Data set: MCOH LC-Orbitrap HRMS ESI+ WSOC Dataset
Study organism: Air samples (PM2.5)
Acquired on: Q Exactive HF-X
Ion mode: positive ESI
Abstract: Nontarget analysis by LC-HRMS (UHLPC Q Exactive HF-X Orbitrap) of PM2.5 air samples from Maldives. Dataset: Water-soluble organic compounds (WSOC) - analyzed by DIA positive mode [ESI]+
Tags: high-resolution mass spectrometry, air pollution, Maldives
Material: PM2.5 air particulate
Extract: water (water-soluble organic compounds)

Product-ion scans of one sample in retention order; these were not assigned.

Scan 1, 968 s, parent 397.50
Product m/z  Relative
119.0857  9
95.0899  12
91.0595  16
81.0773  17
79.0591  13
69.0700  11
67.0544  14
59.0607  100
57.0702  9
55.0546  18

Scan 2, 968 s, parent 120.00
Product m/z  Relative
98.9876  36
93.0742  37
91.0595  100
81.0773  42
79.0591  60
67.0544  65
65.0388  46
59.0495  44
58.0655  41
55.0546  81

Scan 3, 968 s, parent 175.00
Product m/z  Relative
107.0868  75
95.0899  74
93.0742  77
91.0595  80
83.0931  71
81.0773  84
79.0591  68
69.0700  88
67.0544  60
55.0546  100

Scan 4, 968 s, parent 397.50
Product m/z  Relative
119.0857  9
95.0899  13
91.0595  15
81.0773  16
79.0591  12
69.0700  10
67.0544  13
59.0607  100
57.0702  8
55.0546  16

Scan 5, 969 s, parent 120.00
Product m/z  Relative
98.9876  40
91.0595  100
81.0773  47
79.0591  66
67.0544  66
65.0388  51
59.0732  41
59.0494  36
58.0654  54
55.0546  84

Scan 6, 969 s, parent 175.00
Product m/z  Relative
107.0868  69
95.0899  68
93.0742  74
91.0595  69
83.0931  69
81.0773  82
79.0591  62
69.0700  84
67.0544  57
55.0546  100

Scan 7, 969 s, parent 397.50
Product m/z  Relative
119.0857  8
95.0899  11
91.0595  14
81.0773  14
79.0591  12
69.0700  9
67.0544  12
59.0607  100
57.0702  7
55.0546  15

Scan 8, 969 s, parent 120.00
Product m/z  Relative
100.0792  40
98.9877  44
91.0595  100
81.0773  48
79.0591  63
67.0544  66
65.0388  49
59.0495  45
58.0655  51
55.0546  81

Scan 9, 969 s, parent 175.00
Product m/z  Relative
107.0869  69
95.0899  70
93.0742  71
91.0595  71
83.0931  76
81.0773  78
79.0591  58
69.0700  80
67.0544  58
55.0546  100

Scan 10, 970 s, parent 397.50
Product m/z  Relative
119.0857  9
105.0712  9
95.0899  13
91.0595  16
81.0773  15
79.0591  14
69.0700  11
67.0544  15
59.0607  100
55.0546  17

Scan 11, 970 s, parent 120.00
Product m/z  Relative
98.9876  48
91.0595  100
81.0773  50
79.0591  74
67.0544  70
65.0388  49
59.0732  47
59.0494  50
58.0654  66
55.0546  92

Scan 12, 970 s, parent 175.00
Product m/z  Relative
107.0869  68
95.0899  76
93.0742  80
91.0595  79
83.0931  74
81.0773  86
79.0591  62
69.0700  78
67.0544  60
55.0546  100

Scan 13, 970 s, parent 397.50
Product m/z  Relative
327.0782  13
109.1013  9
95.0899  14
91.0595  16
81.0773  16
79.0591  14
69.0700  11
67.0544  15
59.0607  100
55.0546  17

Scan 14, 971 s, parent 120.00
Product m/z  Relative
98.9876  52
91.0595  100
81.0773  51
79.0591  64
67.0544  68
65.0388  46
59.0732  42
59.0494  52
58.0654  59
55.0546  72

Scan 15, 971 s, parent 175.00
Product m/z  Relative
107.0868  75
95.0899  77
93.0742  72
91.0595  75
83.0931  75
81.0773  83
79.0591  61
69.0700  79
67.0544  65
55.0546  100

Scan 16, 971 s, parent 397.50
Product m/z  Relative
327.0781  18
109.1013  8
95.0899  12
91.0595  15
81.0773  14
79.0591  13
69.0700  10
67.0544  13
59.0607  100
55.0546  15

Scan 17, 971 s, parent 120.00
Product m/z  Relative
98.9876  56
91.0595  100
81.0773  52
79.0591  68
67.0544  74
65.0388  49
59.0732  52
59.0494  61
58.0654  67
55.0546  89

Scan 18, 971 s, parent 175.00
Product m/z  Relative
107.0868  74
95.0899  81
93.0742  78
91.0595  95
83.0931  78
81.0773  90
79.0591  68
69.0700  81
65.0388  63
55.0546  100

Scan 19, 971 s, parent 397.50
Product m/z  Relative
327.0782  21
109.1013  9
95.0899  14
91.0595  15
81.0773  16
79.0591  13
69.0700  11
67.0544  14
59.0607  100
55.0546  16

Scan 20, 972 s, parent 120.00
Product m/z  Relative
98.9876  58
91.0595  100
81.0773  53
79.0591  64
67.0544  74
65.0388  51
59.0732  55
59.0494  68
58.0654  78
55.0546  85

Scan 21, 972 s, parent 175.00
Product m/z  Relative
107.0868  69
95.0899  74
93.0742  72
91.0595  88
83.0931  76
81.0773  81
79.0591  65
69.0700  75
67.0544  64
55.0546  100

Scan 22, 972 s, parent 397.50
Product m/z  Relative
327.0782  20
299.0618  18
95.0899  14
91.0595  17
81.0773  16
79.0591  15
69.0700  12
67.0544  15
59.0607  100
55.0546  18

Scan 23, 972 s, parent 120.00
Product m/z  Relative
98.9876  65
91.0595  100
81.0773  56
79.0591  70
67.0544  77
65.0388  49
59.0732  53
59.0494  57
58.0654  74
55.0546  79

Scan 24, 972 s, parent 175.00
Product m/z  Relative
107.0868  76
105.0348  100
95.0899  79
93.0742  77
91.0595  91
83.0931  76
81.0773  91
79.0591  70
69.0700  77
55.0546  100

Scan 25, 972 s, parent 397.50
Product m/z  Relative
327.0781  13
299.0617  32
223.0638  14
95.0899  13
91.0595  15
81.0773  15
79.0591  13
67.0544  14
59.0607  100
55.0546  17

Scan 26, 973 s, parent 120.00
Product m/z  Relative
100.0791  56
98.9876  59
91.0595  100
79.0591  66
67.0544  75
65.0388  50
59.0732  52
59.0494  57
58.0654  70
55.0546  85

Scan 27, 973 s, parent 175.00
Product m/z  Relative
107.0868  52
105.0348  100
95.0899  56
93.0742  55
91.0595  71
83.0931  56
81.0773  65
79.0591  49
69.0700  55
55.0546  71

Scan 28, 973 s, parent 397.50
Product m/z  Relative
300.0622  12
299.0617  45
281.0512  15
223.0638  18
91.0595  14
81.0773  14
73.0469  14
67.0544  13
59.0607  100
55.0546  15

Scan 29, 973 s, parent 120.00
Product m/z  Relative
100.0792  68
98.9876  62
91.0595  100
81.0773  57
79.0591  77
67.0544  78
59.0733  57
59.0495  54
58.0654  75
55.0546  81

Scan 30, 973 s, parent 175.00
Product m/z  Relative
107.0868  44
105.0348  100
95.0899  46
93.0742  44
91.0595  54
83.0931  48
81.0773  54
79.0591  40
69.0700  48
55.0546  60
